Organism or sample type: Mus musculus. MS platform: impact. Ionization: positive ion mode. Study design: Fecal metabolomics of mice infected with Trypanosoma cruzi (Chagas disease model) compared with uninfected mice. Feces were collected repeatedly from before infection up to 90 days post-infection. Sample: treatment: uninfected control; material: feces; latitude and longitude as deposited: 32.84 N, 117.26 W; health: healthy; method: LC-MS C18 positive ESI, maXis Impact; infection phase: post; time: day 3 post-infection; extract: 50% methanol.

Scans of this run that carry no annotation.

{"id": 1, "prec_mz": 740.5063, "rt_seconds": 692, "productMz": [740.5065, 737.5023, 679.4586, 518.3436, 496.3307, 467.3096, 460.3052, 447.2927, 438.2914, 433.2764, 431.2805, 409.2686, 402.2611, 117.0960], "y": [1.00, 0.06, 0.04, 0.04, 0.05, 0.04, 0.04, 0.04, 0.05, 0.05, 0.05, 0.04, 0.05, 0.04]}

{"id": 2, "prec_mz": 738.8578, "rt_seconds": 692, "productMz": [736.9899, 736.4859, 735.8398, 489.3222, 467.3106, 460.3022, 447.2959, 438.2924, 433.2819, 431.2797, 409.2697, 402.2603, 175.1371, 117.0962], "y": [0.79, 0.60, 0.64, 0.67, 0.61, 0.71, 0.78, 0.68, 0.64, 0.60, 0.59, 0.73, 0.80, 1.00]}

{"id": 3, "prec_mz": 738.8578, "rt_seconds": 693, "productMz": [736.9946, 736.7426, 736.4910, 723.4857, 679.4630, 563.3778, 505.3343, 467.3108, 447.2959, 438.2894, 431.2843, 389.2534, 175.1378, 117.0962], "y": [0.59, 1.00, 0.58, 0.52, 0.52, 0.65, 0.58, 0.64, 0.89, 0.60, 0.96, 0.52, 0.58, 0.70]}

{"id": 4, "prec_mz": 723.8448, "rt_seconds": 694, "productMz": [721.8302, 721.4969, 721.1615, 720.8290, 706.8195, 706.4840, 706.1522, 679.4620, 621.4195, 505.3377, 496.3361, 447.2943, 438.2905, 409.2709], "y": [0.32, 0.85, 1.00, 0.95, 0.15, 0.33, 0.32, 0.14, 0.13, 0.13, 0.16, 0.16, 0.13, 0.13]}

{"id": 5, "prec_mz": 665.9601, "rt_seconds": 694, "productMz": [665.9557, 664.4440, 664.1934, 663.9440, 663.6904, 663.4460, 563.3728, 533.3473, 526.3463, 438.2932, 417.2658, 226.9556, 158.9692, 117.0964], "y": [0.82, 0.26, 0.37, 0.71, 1.00, 0.91, 0.28, 0.37, 0.31, 0.35, 0.25, 0.71, 0.54, 0.46]}

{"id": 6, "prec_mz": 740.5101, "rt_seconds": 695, "productMz": [740.5099, 737.5031, 679.4580, 518.3428, 496.3338, 489.3268, 467.3118, 460.3038, 447.2932, 438.2907, 431.2836, 409.2710, 402.2615, 117.0969], "y": [1.00, 0.04, 0.04, 0.04, 0.05, 0.04, 0.04, 0.05, 0.04, 0.05, 0.05, 0.04, 0.05, 0.04]}

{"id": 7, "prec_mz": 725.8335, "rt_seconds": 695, "productMz": [725.8334, 706.8230, 706.4889, 706.1527, 679.4609, 621.4179, 563.3777, 496.3324, 467.8135, 467.3104, 447.2940, 438.2902, 409.2690, 389.2535], "y": [1.00, 0.11, 0.18, 0.19, 0.08, 0.07, 0.07, 0.07, 0.07, 0.10, 0.08, 0.09, 0.09, 0.07]}

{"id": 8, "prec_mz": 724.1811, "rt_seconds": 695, "productMz": [721.8329, 721.4973, 721.1618, 720.8254, 706.4867, 706.1503, 679.4614, 621.4189, 563.3789, 505.3369, 467.3119, 447.2955, 438.2937, 409.2691], "y": [0.35, 0.61, 1.00, 0.71, 0.52, 0.43, 0.28, 0.32, 0.28, 0.32, 0.31, 0.35, 0.29, 0.34]}

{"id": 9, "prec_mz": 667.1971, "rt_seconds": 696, "productMz": [667.1995, 664.4380, 663.9454, 577.3823, 562.8719, 562.3741, 533.3523, 526.3483, 511.3375, 504.3286, 461.2991, 374.2341, 226.9541, 158.9688], "y": [1.00, 0.04, 0.06, 0.05, 0.04, 0.04, 0.04, 0.04, 0.04, 0.04, 0.04, 0.04, 0.07, 0.05]}

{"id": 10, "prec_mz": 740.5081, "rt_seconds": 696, "productMz": [740.5078, 737.4976, 723.4851, 679.4570, 496.3319, 489.3228, 467.3099, 460.3031, 447.2932, 438.2907, 433.2785, 431.2816, 409.2677, 402.2612], "y": [1.00, 0.05, 0.04, 0.03, 0.04, 0.05, 0.05, 0.05, 0.04, 0.06, 0.04, 0.04, 0.04, 0.04]}

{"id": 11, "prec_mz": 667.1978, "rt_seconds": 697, "productMz": [667.1967, 599.3923, 554.8718, 541.3521, 518.3430, 467.3139, 453.2934, 446.2874, 439.2768, 438.2888, 226.9532, 158.9683, 133.0906, 117.0946], "y": [1.00, 0.03, 0.04, 0.04, 0.03, 0.05, 0.05, 0.03, 0.04, 0.04, 0.08, 0.05, 0.03, 0.05]}

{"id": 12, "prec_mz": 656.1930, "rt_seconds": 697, "productMz": [656.1885, 653.1906, 652.9311, 652.6842, 569.3765, 540.3531, 533.3431, 475.3040, 453.2929, 446.2904, 417.2623, 389.2514, 226.9542, 117.0950], "y": [1.00, 0.05, 0.08, 0.12, 0.06, 0.06, 0.05, 0.07, 0.05, 0.05, 0.05, 0.04, 0.05, 0.06]}

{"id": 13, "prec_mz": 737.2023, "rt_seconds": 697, "productMz": [679.4574, 525.3500, 518.3452, 496.3318, 489.3210, 467.3089, 460.3034, 447.2930, 438.2892, 431.2821, 409.2669, 402.2610, 389.2531, 117.0956], "y": [0.76, 0.74, 0.85, 0.84, 0.96, 0.87, 1.00, 0.76, 0.98, 0.97, 0.76, 0.80, 0.76, 0.86]}

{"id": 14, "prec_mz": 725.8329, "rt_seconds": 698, "productMz": [725.8331, 679.4579, 621.4183, 563.3751, 525.3522, 505.3364, 496.3315, 467.3102, 447.2939, 438.2900, 409.2698, 389.2526, 380.2482, 117.0960], "y": [1.00, 0.06, 0.06, 0.05, 0.05, 0.05, 0.06, 0.08, 0.07, 0.08, 0.07, 0.05, 0.05, 0.05]}

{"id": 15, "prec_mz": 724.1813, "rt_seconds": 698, "productMz": [679.4606, 621.4167, 563.3758, 525.3524, 505.3349, 496.3319, 467.3103, 447.2940, 438.2906, 409.2679, 389.2524, 380.2483, 175.1365, 117.0957], "y": [0.77, 0.83, 0.70, 0.79, 0.82, 0.90, 0.95, 1.00, 1.00, 0.85, 0.67, 0.63, 0.58, 0.73]}

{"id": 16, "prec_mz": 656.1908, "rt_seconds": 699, "productMz": [656.1917, 653.4383, 653.1830, 652.6840, 569.3713, 540.3621, 511.3354, 496.3363, 482.3123, 475.3082, 460.3110, 424.2727, 402.2573, 388.2402], "y": [1.00, 0.04, 0.04, 0.07, 0.04, 0.04, 0.06, 0.04, 0.04, 0.04, 0.04, 0.06, 0.04, 0.03]}

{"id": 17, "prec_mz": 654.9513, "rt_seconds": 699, "productMz": [653.1828, 652.9340, 652.6864, 652.4321, 651.4294, 598.3915, 540.3550, 533.8555, 525.3497, 489.3190, 482.3181, 419.2614, 226.9546, 117.0981], "y": [0.53, 0.41, 1.00, 0.91, 0.56, 0.35, 0.50, 0.37, 0.41, 0.34, 0.46, 0.34, 0.35, 0.63]}

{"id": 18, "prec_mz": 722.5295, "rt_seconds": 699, "productMz": [679.4601, 621.4169, 563.3766, 554.3726, 525.3532, 505.3362, 496.3307, 467.3098, 447.2929, 438.2903, 409.2698, 389.2532, 380.2491, 175.1375], "y": [0.84, 0.75, 0.64, 0.60, 0.64, 0.76, 0.96, 0.88, 0.96, 1.00, 0.84, 0.67, 0.62, 0.54]}

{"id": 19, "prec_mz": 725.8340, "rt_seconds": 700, "productMz": [725.8341, 679.4601, 621.4215, 563.3781, 525.3518, 505.3351, 496.3330, 467.3120, 447.2953, 438.2908, 409.2700, 389.2536, 380.2488, 117.0958], "y": [1.00, 0.06, 0.05, 0.05, 0.06, 0.05, 0.07, 0.08, 0.07, 0.08, 0.07, 0.05, 0.06, 0.04]}

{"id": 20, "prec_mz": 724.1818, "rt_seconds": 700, "productMz": [679.4601, 621.4188, 563.3757, 525.3532, 505.3365, 496.3326, 467.3123, 447.2939, 438.2907, 409.2691, 389.2532, 380.2480, 175.1367, 117.0962], "y": [0.82, 0.88, 0.68, 0.68, 0.68, 0.79, 0.92, 1.00, 0.91, 0.88, 0.83, 0.53, 0.54, 0.65]}

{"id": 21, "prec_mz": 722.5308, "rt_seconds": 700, "productMz": [679.4603, 621.4171, 563.3793, 525.3519, 505.3358, 496.8343, 496.3333, 467.8133, 467.3116, 447.2953, 438.2915, 409.2698, 389.2534, 380.2493], "y": [0.62, 0.55, 0.58, 0.65, 0.61, 0.50, 0.74, 0.51, 0.95, 0.86, 1.00, 0.78, 0.60, 0.64]}

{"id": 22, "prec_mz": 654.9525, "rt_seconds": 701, "productMz": [652.9362, 652.6872, 652.4325, 651.4336, 569.3801, 554.3715, 511.3373, 489.3224, 475.3063, 446.2840, 417.2718, 395.2585, 226.9570, 157.1279], "y": [0.50, 0.59, 1.00, 0.55, 0.57, 0.51, 0.57, 0.49, 0.59, 0.72, 0.49, 0.49, 0.64, 0.54]}

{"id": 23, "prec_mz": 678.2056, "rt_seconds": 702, "productMz": [678.2061, 676.4515, 675.9487, 675.4528, 525.3538, 496.3309, 447.2943, 446.2949, 438.2932, 409.7716, 409.2640, 380.2458, 175.1369, 117.0953], "y": [1.00, 0.05, 0.06, 0.05, 0.09, 0.06, 0.06, 0.05, 0.07, 0.06, 0.05, 0.05, 0.08, 0.06]}

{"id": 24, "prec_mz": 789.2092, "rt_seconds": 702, "productMz": [789.2086, 740.8511, 740.5126, 740.1846, 621.4194, 591.3933, 533.3544, 475.3119, 446.2876, 438.2947, 409.2723, 388.2471, 175.1377, 117.0967], "y": [1.00, 0.03, 0.05, 0.05, 0.04, 0.04, 0.05, 0.04, 0.04, 0.04, 0.04, 0.04, 0.05, 0.05]}

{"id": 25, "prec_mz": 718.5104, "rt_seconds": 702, "productMz": [715.2324, 714.9789, 679.4620, 621.4196, 563.3787, 505.3387, 496.3314, 467.3124, 447.2941, 438.2932, 409.2709, 389.2539, 175.1367, 117.0964], "y": [0.64, 0.65, 0.79, 0.73, 0.68, 0.75, 0.68, 1.00, 0.81, 0.90, 0.79, 0.73, 0.64, 0.60]}

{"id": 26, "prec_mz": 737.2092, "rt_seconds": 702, "productMz": [723.4876, 496.3334, 491.3210, 489.3238, 467.3113, 460.3060, 447.2949, 438.2910, 433.2798, 431.2824, 389.2541, 380.2503, 175.1389, 117.0962], "y": [0.65, 0.59, 0.61, 0.74, 0.78, 0.74, 0.75, 1.00, 0.61, 0.77, 0.59, 0.65, 0.80, 0.81]}

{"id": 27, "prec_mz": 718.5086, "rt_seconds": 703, "productMz": [714.9816, 679.4627, 621.4214, 563.3805, 525.3574, 505.3370, 496.3345, 467.3160, 447.2961, 438.2917, 409.2722, 389.2566, 380.2523, 117.0964], "y": [0.77, 0.94, 0.79, 0.96, 0.63, 1.00, 0.82, 0.94, 0.97, 0.96, 0.87, 0.83, 0.60, 0.96]}

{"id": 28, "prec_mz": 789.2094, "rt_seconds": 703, "productMz": [789.2120, 740.5123, 740.1821, 737.5085, 725.8304, 505.3411, 504.3359, 475.3096, 447.2994, 446.2880, 438.2905, 417.2715, 175.1380, 117.0976], "y": [1.00, 0.05, 0.04, 0.03, 0.03, 0.03, 0.04, 0.05, 0.03, 0.05, 0.04, 0.04, 0.03, 0.06]}

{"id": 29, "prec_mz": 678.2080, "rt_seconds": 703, "productMz": [678.2065, 676.4557, 675.9557, 675.4600, 621.4216, 612.4266, 607.3943, 554.3787, 549.3504, 525.3537, 496.3312, 467.8162, 438.2916, 409.2719], "y": [1.00, 0.06, 0.08, 0.06, 0.07, 0.05, 0.05, 0.05, 0.05, 0.09, 0.06, 0.05, 0.06, 0.06]}

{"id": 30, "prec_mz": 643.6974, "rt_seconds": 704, "productMz": [642.1902, 641.9257, 641.6785, 641.4211, 640.9120, 640.4167, 540.3674, 489.3265, 475.3055, 453.2962, 447.2945, 432.2793, 431.2846, 373.2360], "y": [0.27, 0.44, 0.42, 0.99, 0.92, 1.00, 0.23, 0.31, 0.27, 0.30, 0.27, 0.20, 0.25, 0.23]}

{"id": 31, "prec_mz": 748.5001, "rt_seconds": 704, "productMz": [745.5134, 745.1808, 744.8373, 727.1782, 726.8411, 726.5029, 726.1715, 725.8364, 725.5020], "y": [0.08, 0.11, 0.14, 0.05, 0.13, 0.43, 0.60, 1.00, 0.90]}

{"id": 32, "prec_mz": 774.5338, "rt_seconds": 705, "productMz": [774.5368, 737.5100, 726.5078, 726.1733, 725.8398, 725.5084, 482.3210, 467.3098, 453.2933, 438.2944, 424.2787, 395.2569, 226.9577, 117.0963], "y": [1.00, 0.04, 0.04, 0.08, 0.16, 0.09, 0.05, 0.06, 0.05, 0.04, 0.04, 0.04, 0.04, 0.04]}

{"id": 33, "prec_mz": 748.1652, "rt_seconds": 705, "productMz": [745.8409, 745.5156, 745.1799, 744.8408, 744.5051, 727.1738, 726.8412, 726.5065, 726.1718, 725.8375, 725.5021], "y": [0.05, 0.11, 0.16, 0.23, 0.23, 0.04, 0.14, 0.33, 0.70, 1.00, 0.79]}

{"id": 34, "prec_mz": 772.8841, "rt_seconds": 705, "productMz": [767.5119, 726.5116, 726.1707, 725.8374, 725.5041, 540.3557, 511.3391, 482.3190, 467.3116, 453.2959, 447.2978, 438.2953, 424.2763, 226.9563], "y": [0.34, 0.34, 0.76, 1.00, 0.72, 0.37, 0.35, 0.36, 0.32, 0.32, 0.32, 0.42, 0.52, 0.39]}

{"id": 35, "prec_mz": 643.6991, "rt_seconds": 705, "productMz": [641.9210, 641.4276, 640.9169, 640.4157, 555.8665, 547.3695, 525.3619, 518.3483, 505.3362, 504.3372, 497.3251, 468.3071, 438.3011, 133.0926], "y": [0.38, 0.81, 0.84, 1.00, 0.26, 0.25, 0.32, 0.24, 0.25, 0.30, 0.27, 0.24, 0.25, 0.26]}

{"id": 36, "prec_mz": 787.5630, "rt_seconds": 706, "productMz": [740.5145, 740.1842, 737.5067, 591.3921, 504.3348, 475.3059, 467.3137, 447.2967, 446.2930, 438.2958, 417.2723, 175.1382, 157.1272, 117.0965], "y": [0.61, 0.57, 0.61, 0.63, 0.65, 0.56, 0.78, 0.63, 0.60, 0.86, 0.73, 0.80, 0.59, 1.00]}

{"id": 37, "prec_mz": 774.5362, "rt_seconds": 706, "productMz": [774.5366, 737.5048, 726.1718, 725.8361, 725.5049, 511.3383, 482.3186, 467.3126, 447.2934, 438.2932, 409.2720, 395.2560, 157.1290, 117.0966], "y": [1.00, 0.04, 0.07, 0.09, 0.11, 0.04, 0.05, 0.04, 0.05, 0.05, 0.04, 0.04, 0.04, 0.05]}

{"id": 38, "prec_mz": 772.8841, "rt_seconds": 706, "productMz": [737.5084, 726.5093, 726.1754, 725.8369, 725.5051, 679.4582, 525.3583, 511.3378, 482.3202, 424.2815, 226.9559, 186.1298, 175.1378, 117.0962], "y": [0.28, 0.42, 0.55, 1.00, 0.76, 0.28, 0.35, 0.31, 0.26, 0.31, 0.51, 0.29, 0.42, 0.26]}

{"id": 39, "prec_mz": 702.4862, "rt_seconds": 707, "productMz": [702.4813, 700.4728, 699.9692, 699.7231, 699.4647, 698.9632, 684.7173, 684.4662, 519.3454, 467.3086, 226.9562, 175.1359, 158.9684, 117.0965], "y": [0.29, 0.31, 0.35, 0.16, 0.42, 0.34, 0.24, 0.23, 0.18, 0.18, 1.00, 0.23, 0.25, 0.16]}

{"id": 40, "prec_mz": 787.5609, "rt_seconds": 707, "productMz": [785.5172, 784.5261, 740.1814, 737.5078, 679.4644, 562.3759, 533.3587, 475.3126, 446.2907, 438.2939, 233.1805, 226.9567, 175.1395, 117.0968], "y": [0.75, 0.75, 0.66, 0.74, 0.74, 0.69, 0.87, 1.00, 0.89, 0.92, 0.62, 0.67, 0.62, 0.80]}

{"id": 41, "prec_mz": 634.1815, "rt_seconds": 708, "productMz": [634.1815, 632.4299, 631.4098, 630.6794, 533.3680, 525.8606, 525.3553, 438.2923, 409.2697, 366.2390, 226.9560, 175.1395, 158.9703, 90.9821], "y": [1.00, 0.07, 0.14, 0.05, 0.04, 0.06, 0.05, 0.05, 0.07, 0.04, 0.37, 0.04, 0.22, 0.04]}

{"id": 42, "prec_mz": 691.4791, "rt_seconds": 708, "productMz": [691.4755, 689.7319, 689.4625, 689.2147, 688.9667, 612.4179, 526.3517, 525.8551, 446.2924, 439.2838, 417.2729, 226.9561, 117.0965, 99.0873], "y": [0.53, 0.22, 0.67, 1.00, 0.54, 0.21, 0.23, 0.19, 0.19, 0.20, 0.19, 0.25, 0.27, 0.20]}

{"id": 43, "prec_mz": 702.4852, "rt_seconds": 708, "productMz": [702.4891, 700.7117, 700.2179, 699.4659, 698.9628, 684.4637, 681.9659, 525.3608, 447.2939, 362.9301, 226.9557, 158.9698, 133.0910, 117.0960], "y": [0.29, 0.25, 0.29, 0.48, 0.51, 0.34, 0.25, 0.24, 0.33, 0.24, 1.00, 0.56, 0.26, 0.31]}

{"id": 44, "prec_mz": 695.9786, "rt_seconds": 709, "productMz": [695.9774, 693.9775, 693.7199, 693.4665, 693.2216, 692.9697, 692.7187, 692.4681, 554.3771, 496.8313, 496.3347, 226.9557, 186.1297, 117.0963], "y": [0.46, 0.05, 0.09, 0.22, 0.57, 1.00, 0.95, 0.54, 0.06, 0.07, 0.08, 0.09, 0.05, 0.05]}

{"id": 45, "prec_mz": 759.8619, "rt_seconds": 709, "productMz": [759.8593, 757.0035, 740.8469, 740.5143, 740.1775, 679.4675, 563.3785, 518.3450, 489.3254, 467.3168, 460.3078, 447.2937, 438.2921, 226.9550], "y": [1.00, 0.05, 0.10, 0.10, 0.12, 0.05, 0.05, 0.05, 0.05, 0.05, 0.05, 0.07, 0.07, 0.05]}

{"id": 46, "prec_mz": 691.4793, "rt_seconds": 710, "productMz": [691.4758, 689.4551, 689.2073, 688.9601, 678.4495, 673.4604, 584.3912, 525.3484, 497.3257, 496.3270, 468.3045, 438.2924, 233.1797, 157.1250], "y": [0.49, 1.00, 0.51, 0.41, 0.31, 0.31, 0.31, 0.27, 0.31, 0.37, 0.48, 0.30, 0.39, 0.28]}

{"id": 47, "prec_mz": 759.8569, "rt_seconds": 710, "productMz": [759.8588, 757.5139, 740.5098, 740.1799, 723.4895, 518.3462, 505.3375, 489.3316, 467.8107, 467.3124, 460.3021, 431.2849, 402.2618, 175.1378], "y": [1.00, 0.04, 0.06, 0.06, 0.04, 0.04, 0.04, 0.04, 0.04, 0.05, 0.07, 0.05, 0.04, 0.05]}

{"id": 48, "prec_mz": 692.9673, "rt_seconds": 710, "productMz": [692.9674, 689.4551, 681.4477, 563.3739, 562.3732, 554.3695, 526.3554, 525.3497, 505.3274, 496.3271, 446.2930, 409.2698, 226.9557, 117.0973], "y": [1.00, 0.13, 0.09, 0.07, 0.08, 0.07, 0.09, 0.07, 0.07, 0.07, 0.09, 0.08, 0.08, 0.14]}

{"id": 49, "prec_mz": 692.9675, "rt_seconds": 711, "productMz": [692.9678, 641.4353, 621.4122, 555.3665, 505.3350, 496.3307, 475.3074, 439.2880, 438.2920, 425.2686, 388.2452, 381.2473, 133.0920, 117.0950], "y": [1.00, 0.06, 0.08, 0.07, 0.06, 0.07, 0.07, 0.07, 0.08, 0.06, 0.08, 0.08, 0.07, 0.07]}

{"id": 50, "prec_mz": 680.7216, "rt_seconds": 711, "productMz": [680.7175, 678.9505, 678.7098, 678.4533, 678.2087, 677.9533, 677.4160, 554.3715, 505.3363, 453.2965, 447.2946, 446.2893, 388.2454, 117.0963], "y": [0.50, 0.22, 0.62, 1.00, 1.00, 0.66, 0.50, 0.25, 0.24, 0.31, 0.23, 0.25, 0.24, 0.23]}

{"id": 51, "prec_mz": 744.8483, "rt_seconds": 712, "productMz": [744.8463, 743.2527, 743.0022, 741.5151, 741.1826, 737.4995, 726.5038, 726.1701, 725.8373, 725.5025, 467.3144, 447.2934, 438.2915, 409.2691], "y": [1.00, 0.12, 0.08, 0.09, 0.14, 0.10, 0.13, 0.31, 0.50, 0.47, 0.08, 0.07, 0.09, 0.09]}

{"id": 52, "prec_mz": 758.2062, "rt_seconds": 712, "productMz": [756.4910, 755.1877, 737.4995, 723.4897, 496.3326, 489.3235, 467.3081, 460.3042, 447.2981, 438.2925, 431.2802, 409.2710, 402.2603, 117.0968], "y": [0.70, 0.63, 0.62, 0.61, 0.70, 0.81, 0.66, 0.83, 1.00, 0.77, 0.76, 0.62, 0.66, 0.67]}

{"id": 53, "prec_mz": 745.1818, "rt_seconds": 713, "productMz": [745.1833, 743.5075, 743.2551, 737.5065, 726.5046, 726.1716, 725.8370, 725.4991, 679.4650, 621.4233, 554.3757, 496.3320, 467.3122, 438.2915], "y": [1.00, 0.09, 0.06, 0.07, 0.09, 0.19, 0.35, 0.27, 0.06, 0.06, 0.06, 0.08, 0.06, 0.09]}

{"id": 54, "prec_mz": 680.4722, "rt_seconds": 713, "productMz": [680.4653, 678.4467, 678.4191, 678.2023, 677.9526, 677.4148, 591.3946, 584.3937, 525.3568, 497.3248, 496.3350, 467.3121, 417.2690, 157.1247], "y": [0.48, 0.65, 0.65, 0.64, 0.39, 1.00, 0.21, 0.23, 0.45, 0.22, 0.34, 0.22, 0.23, 0.20]}

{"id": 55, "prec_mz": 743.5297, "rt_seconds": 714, "productMz": [741.1813, 740.8445, 740.5102, 740.1779, 737.5034, 726.1726, 725.8357, 725.5004, 525.3546, 496.3309, 467.3161, 447.2956, 438.2910, 409.2715], "y": [0.24, 0.46, 1.00, 0.55, 0.17, 0.23, 0.42, 0.43, 0.20, 0.22, 0.22, 0.21, 0.21, 0.20]}

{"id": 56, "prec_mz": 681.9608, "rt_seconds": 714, "productMz": [681.9613, 679.4653, 679.4250, 678.4540, 678.4116, 562.3711, 504.3327, 496.3370, 475.3098, 467.3103, 438.2924, 417.2709, 388.2449, 133.0919], "y": [1.00, 0.08, 0.07, 0.12, 0.07, 0.07, 0.07, 0.08, 0.08, 0.09, 0.10, 0.07, 0.08, 0.09]}

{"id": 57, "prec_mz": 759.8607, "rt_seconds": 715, "productMz": [759.8613, 737.5059, 723.4924, 547.3669, 518.3482, 496.3353, 489.3257, 467.3114, 460.3062, 438.2928, 431.2845, 409.2736, 402.2661, 117.0953], "y": [1.00, 0.03, 0.03, 0.03, 0.03, 0.05, 0.05, 0.04, 0.05, 0.04, 0.04, 0.04, 0.03, 0.03]}

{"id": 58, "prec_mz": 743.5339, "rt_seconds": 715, "productMz": [740.8466, 740.5116, 740.1744, 737.5070, 725.8376, 725.5042, 679.4604, 621.4201, 505.3406, 496.3359, 447.2954, 438.2898, 409.2729, 389.2568], "y": [0.56, 1.00, 0.48, 0.33, 0.51, 0.42, 0.32, 0.32, 0.29, 0.35, 0.38, 0.46, 0.38, 0.29]}

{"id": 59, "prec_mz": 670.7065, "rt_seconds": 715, "productMz": [670.7051, 667.7043, 667.4523, 667.2001, 656.4410, 562.3783, 554.3796, 519.3439, 475.3104, 468.3097, 438.2873, 431.2749, 424.7769, 226.9565], "y": [1.00, 0.09, 0.20, 0.15, 0.05, 0.06, 0.04, 0.06, 0.06, 0.05, 0.04, 0.04, 0.04, 0.06]}

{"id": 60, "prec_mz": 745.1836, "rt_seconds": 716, "productMz": [745.1839, 737.5043, 725.5009, 679.4667, 621.4223, 525.3548, 505.3358, 496.3329, 467.3133, 447.2954, 438.2916, 409.2704, 389.2545, 380.2508], "y": [1.00, 0.05, 0.06, 0.06, 0.05, 0.05, 0.06, 0.08, 0.08, 0.05, 0.07, 0.05, 0.05, 0.05]}

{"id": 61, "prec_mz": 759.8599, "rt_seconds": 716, "productMz": [759.8596, 621.4182, 576.3901, 525.3566, 496.3351, 489.3234, 467.3132, 460.3044, 438.2920, 431.2820, 409.2746, 402.2626, 389.2534, 380.2509], "y": [1.00, 0.03, 0.03, 0.03, 0.04, 0.04, 0.03, 0.04, 0.05, 0.04, 0.03, 0.04, 0.03, 0.04]}

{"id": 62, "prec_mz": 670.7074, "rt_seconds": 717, "productMz": [670.7050, 667.7151, 667.4474, 667.2000, 656.4457, 591.3930, 584.3916, 497.3235, 490.3157, 475.3074, 417.2688, 226.9573, 117.0985, 87.0497], "y": [1.00, 0.04, 0.10, 0.06, 0.06, 0.05, 0.05, 0.04, 0.04, 0.04, 0.04, 0.05, 0.05, 0.04]}

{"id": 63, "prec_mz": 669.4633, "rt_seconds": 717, "productMz": [667.7012, 667.4435, 667.2017, 667.1079, 666.9495, 666.6981, 666.4635, 666.2079, 511.3334, 482.3215, 453.2963, 226.9551, 158.9702, 117.0984], "y": [0.58, 0.98, 1.00, 0.38, 0.95, 0.38, 0.67, 0.79, 0.39, 0.29, 0.29, 0.93, 0.37, 0.42]}

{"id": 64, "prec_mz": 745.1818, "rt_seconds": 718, "productMz": [745.1824, 737.5042, 679.4611, 621.4200, 554.3716, 525.3540, 505.3369, 496.3331, 467.3119, 447.2946, 438.2904, 409.2693, 389.2549, 380.2511], "y": [1.00, 0.06, 0.05, 0.05, 0.05, 0.06, 0.05, 0.08, 0.07, 0.05, 0.08, 0.08, 0.05, 0.05]}

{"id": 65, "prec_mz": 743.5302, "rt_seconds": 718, "productMz": [740.5003, 737.5057, 679.4661, 621.4197, 525.3528, 505.3366, 496.3312, 467.3110, 447.2962, 438.2895, 409.2693, 389.2539, 380.2504, 117.0962], "y": [0.66, 0.66, 0.52, 0.59, 0.57, 0.55, 0.80, 0.75, 0.68, 1.00, 0.68, 0.49, 0.50, 0.53]}

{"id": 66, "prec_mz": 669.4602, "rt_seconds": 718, "productMz": [667.7906, 667.6992, 667.4541, 667.1959, 666.9547, 666.6987, 666.4559, 666.2059, 621.4144, 540.3523, 453.2959, 226.9562, 158.9682, 87.0503], "y": [0.36, 0.34, 0.75, 0.57, 0.47, 0.32, 0.59, 0.38, 0.31, 0.33, 0.39, 1.00, 0.29, 0.30]}

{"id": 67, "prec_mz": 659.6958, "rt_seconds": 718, "productMz": [659.6951, 656.9484, 656.6960, 656.4435, 656.1902, 645.4344, 569.3867, 540.3574, 504.3309, 482.3177, 475.3097, 453.2945, 388.2434, 226.9550], "y": [1.00, 0.10, 0.20, 0.24, 0.25, 0.05, 0.05, 0.06, 0.04, 0.05, 0.04, 0.07, 0.04, 0.09]}

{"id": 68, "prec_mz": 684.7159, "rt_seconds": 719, "productMz": [684.7206, 682.7161, 682.4631, 682.2119, 681.9607, 681.7103, 681.4590, 681.2195, 670.9526, 670.7045, 670.4534], "y": [0.32, 0.09, 0.29, 0.48, 0.78, 1.00, 0.56, 0.04, 0.07, 0.11, 0.06]}

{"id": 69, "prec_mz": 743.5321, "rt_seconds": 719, "productMz": [737.5056, 679.4634, 621.4234, 563.3802, 525.3553, 505.3397, 496.3349, 467.3146, 447.2975, 438.2925, 409.2720, 389.2547, 380.2502, 117.0968], "y": [0.58, 0.56, 0.53, 0.56, 0.55, 0.54, 0.71, 0.67, 0.66, 1.00, 0.79, 0.46, 0.53, 0.56]}

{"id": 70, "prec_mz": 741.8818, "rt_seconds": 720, "productMz": [737.5067, 679.4614, 621.4211, 554.3777, 525.3552, 505.3378, 496.3353, 467.3118, 447.2974, 438.2923, 409.2713, 389.2552, 380.2505, 117.0960], "y": [0.66, 0.58, 0.49, 0.56, 0.63, 0.52, 0.86, 0.82, 0.81, 0.92, 1.00, 0.53, 0.50, 0.51]}

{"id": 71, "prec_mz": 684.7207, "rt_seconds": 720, "productMz": [684.7189, 682.7156, 682.4609, 682.2110, 681.9623, 681.7111, 681.4619, 681.2189, 680.9721, 670.9565, 670.6983], "y": [0.33, 0.08, 0.32, 0.48, 0.80, 1.00, 0.58, 0.09, 0.04, 0.08, 0.06]}

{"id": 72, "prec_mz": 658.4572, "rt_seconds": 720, "productMz": [656.9409, 656.6887, 656.4501, 656.1951, 655.9456, 598.4102, 562.3710, 533.3545, 438.2921, 424.2792, 226.9573, 216.9301, 117.0962, 115.0805], "y": [0.42, 0.46, 0.76, 1.00, 0.67, 0.32, 0.24, 0.26, 0.34, 0.26, 0.32, 0.24, 0.25, 0.24]}

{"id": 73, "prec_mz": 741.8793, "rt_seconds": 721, "productMz": [737.5058, 679.4635, 621.4209, 554.3757, 525.3537, 505.3381, 496.3346, 467.8142, 467.3134, 447.2936, 438.2918, 409.2703, 380.2488, 117.0960], "y": [0.76, 0.65, 0.57, 0.54, 0.67, 0.57, 0.86, 0.57, 1.00, 0.70, 0.92, 0.82, 0.57, 0.52]}

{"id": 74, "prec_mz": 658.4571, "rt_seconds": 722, "productMz": [656.4417, 656.1917, 655.9459, 655.6958, 555.3599, 475.8176, 446.2829, 417.2666, 410.2634, 405.2494, 226.9555, 216.9257, 158.9704, 117.0968], "y": [0.87, 1.00, 0.61, 0.27, 0.25, 0.24, 0.30, 0.25, 0.24, 0.23, 0.49, 0.23, 0.34, 0.34]}

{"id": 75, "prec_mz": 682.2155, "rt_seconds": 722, "productMz": [682.2120, 680.4705, 670.4518, 612.4171, 554.3741, 533.3513, 525.8585, 525.3522, 496.3350, 467.3131, 438.2895, 409.2679, 402.2610, 389.2477], "y": [1.00, 0.45, 0.13, 0.14, 0.22, 0.14, 0.13, 0.17, 0.15, 0.17, 0.16, 0.23, 0.12, 0.11]}

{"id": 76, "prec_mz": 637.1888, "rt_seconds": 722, "productMz": [637.1874, 635.1844, 634.9301, 634.6816, 634.6196, 634.4307, 634.1817, 633.9280, 623.1840, 554.3682, 525.3568, 438.2963, 226.9557, 158.9692], "y": [0.72, 0.07, 0.22, 0.36, 0.05, 0.70, 1.00, 0.57, 0.04, 0.05, 0.05, 0.06, 0.25, 0.13]}

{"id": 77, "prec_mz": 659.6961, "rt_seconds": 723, "productMz": [659.6956, 656.9379, 656.4448, 656.1860, 540.3630, 533.3535, 525.3536, 475.3113, 467.8148, 446.2884, 402.2635, 158.9685, 133.0901, 117.0961], "y": [1.00, 0.04, 0.05, 0.04, 0.04, 0.04, 0.05, 0.04, 0.04, 0.04, 0.04, 0.04, 0.04, 0.04]}

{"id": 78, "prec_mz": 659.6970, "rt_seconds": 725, "productMz": [659.6938, 656.4402, 656.1923, 562.3672, 555.3568, 554.3759, 526.3452, 496.3340, 468.3020, 467.3127, 447.2889, 446.2848, 226.9555, 117.0965], "y": [1.00, 0.03, 0.03, 0.04, 0.03, 0.03, 0.03, 0.03, 0.03, 0.03, 0.03, 0.03, 0.03, 0.05]}

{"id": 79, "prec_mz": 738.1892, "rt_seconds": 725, "productMz": [679.4635, 621.4178, 563.3791, 554.3741, 525.3531, 505.3351, 496.3327, 467.3109, 447.2937, 438.2913, 409.2700, 389.2530, 175.1378, 117.0958], "y": [0.58, 0.76, 0.74, 0.51, 0.52, 0.66, 0.80, 0.92, 0.67, 1.00, 0.79, 0.60, 0.51, 0.66]}

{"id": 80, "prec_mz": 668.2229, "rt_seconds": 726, "productMz": [666.2077, 648.9361, 648.6863, 641.4296, 621.4080, 496.3278, 467.3111, 447.2882, 438.2909, 409.2683, 402.2643, 226.9549, 158.9679, 117.0963], "y": [0.82, 0.57, 0.71, 0.62, 0.57, 0.64, 0.65, 0.61, 0.56, 0.56, 0.56, 0.92, 0.58, 1.00]}

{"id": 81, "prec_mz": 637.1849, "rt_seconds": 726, "productMz": [637.1880, 634.9285, 634.6768, 634.4288, 634.1780, 633.9249, 583.8964, 554.3647, 525.3461, 496.3297, 409.2721, 380.2487, 226.9543, 158.9688], "y": [1.00, 0.10, 0.23, 0.60, 0.68, 0.37, 0.07, 0.08, 0.12, 0.06, 0.06, 0.07, 0.33, 0.16]}

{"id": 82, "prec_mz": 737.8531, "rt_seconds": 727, "productMz": [679.4608, 621.4191, 563.3740, 505.3355, 496.3329, 467.3102, 447.2938, 438.2918, 409.2692, 389.2533, 380.2461, 233.1792, 175.1364, 117.0959], "y": [0.86, 0.75, 0.66, 0.72, 0.61, 0.70, 0.89, 0.91, 0.76, 0.62, 0.54, 0.54, 0.56, 1.00]}

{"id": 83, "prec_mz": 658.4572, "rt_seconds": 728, "productMz": [656.4327, 569.3762, 554.3676, 533.3469, 526.3484, 497.3222, 496.3226, 489.3167, 475.3116, 467.3127, 447.2963, 438.2934, 226.9519, 117.0948], "y": [0.63, 0.61, 0.66, 0.61, 0.76, 0.73, 0.80, 0.79, 0.68, 0.70, 0.89, 0.77, 0.60, 1.00]}

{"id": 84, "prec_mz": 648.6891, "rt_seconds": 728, "productMz": [648.6890, 646.9388, 646.4409, 645.4452, 645.1869, 612.4113, 562.3721, 518.3494, 490.3173, 482.3234, 468.3051, 467.8132, 467.3142, 431.2749], "y": [1.00, 0.04, 0.06, 0.04, 0.05, 0.05, 0.05, 0.04, 0.04, 0.04, 0.04, 0.04, 0.04, 0.05]}

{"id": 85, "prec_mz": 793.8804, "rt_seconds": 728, "productMz": [793.8805, 745.5180, 745.1838, 744.8439, 511.3356, 496.3351, 482.3139, 453.2970, 438.2878, 395.2552, 175.1376, 157.1282, 117.0963, 99.0862], "y": [1.00, 0.05, 0.09, 0.06, 0.06, 0.05, 0.05, 0.05, 0.05, 0.05, 0.05, 0.05, 0.06, 0.05]}

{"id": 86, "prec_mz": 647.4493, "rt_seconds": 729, "productMz": [645.4323, 645.1856, 644.9370, 621.4136, 547.3672, 489.3253, 482.3110, 467.8127, 467.3139, 438.2839, 417.2628, 409.2745, 380.2525, 117.0971], "y": [0.89, 1.00, 0.52, 0.42, 0.34, 0.38, 0.43, 0.34, 0.50, 0.48, 0.35, 0.38, 0.39, 0.43]}

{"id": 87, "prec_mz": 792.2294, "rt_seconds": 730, "productMz": [745.5077, 745.1846, 737.5008, 569.3749, 540.3586, 525.3527, 496.3293, 467.3118, 453.2950, 438.2867, 424.2775, 380.2488, 233.1799, 117.0973], "y": [0.58, 1.00, 0.61, 0.58, 0.64, 0.61, 0.79, 0.69, 0.58, 0.78, 0.66, 0.59, 0.59, 0.91]}

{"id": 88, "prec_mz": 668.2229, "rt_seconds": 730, "productMz": [650.4243, 648.9404, 648.6892, 621.4069, 563.3766, 525.3558, 505.3299, 489.3276, 467.3098, 447.2889, 438.2892, 409.2695, 226.9546, 117.0957], "y": [0.52, 1.00, 0.90, 0.52, 0.58, 0.50, 0.71, 0.54, 0.55, 0.56, 0.64, 0.80, 0.80, 0.87]}

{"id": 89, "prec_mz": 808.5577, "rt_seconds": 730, "productMz": [808.5553, 621.4173, 533.3527, 525.3512, 467.3131, 447.2922, 446.2881, 438.2930, 417.2646, 409.2681, 389.2594, 175.1390, 117.0962, 99.0862], "y": [1.00, 0.04, 0.04, 0.04, 0.04, 0.04, 0.06, 0.04, 0.04, 0.06, 0.04, 0.04, 0.05, 0.06]}

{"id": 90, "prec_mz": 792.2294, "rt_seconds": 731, "productMz": [745.5132, 745.1797, 744.8466, 554.3738, 540.3593, 511.3404, 482.3188, 467.3101, 453.2946, 447.2907, 438.2931, 424.2781, 389.2556, 117.0955], "y": [0.50, 1.00, 0.80, 0.45, 0.63, 0.65, 0.84, 0.53, 0.65, 0.43, 0.62, 0.62, 0.43, 0.76]}

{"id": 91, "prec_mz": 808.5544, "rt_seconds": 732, "productMz": [808.5557, 562.3759, 533.3522, 525.3537, 475.3071, 467.3121, 447.2937, 438.2897, 417.2661, 186.1284, 175.1373, 157.1275, 117.0952, 99.0853], "y": [1.00, 0.04, 0.04, 0.04, 0.06, 0.06, 0.06, 0.05, 0.04, 0.05, 0.04, 0.04, 0.04, 0.05]}

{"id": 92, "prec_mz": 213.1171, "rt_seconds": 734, "productMz": [213.1171, 174.1049, 173.0989, 119.0637], "y": [1.00, 0.04, 0.12, 0.04]}

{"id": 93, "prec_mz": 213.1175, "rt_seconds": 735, "productMz": [213.1171, 198.0940, 173.0985], "y": [1.00, 0.05, 0.13]}

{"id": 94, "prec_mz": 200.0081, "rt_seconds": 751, "productMz": [195.0040, 186.9468, 178.9351, 176.9918, 174.9950, 168.9773, 158.9807, 156.9821, 150.9655, 140.9686, 138.9736, 122.9588, 90.9572, 84.9683], "y": [0.42, 0.06, 0.04, 1.00, 0.34, 0.05, 0.50, 0.09, 0.06, 0.18, 0.08, 0.05, 0.05, 0.05]}
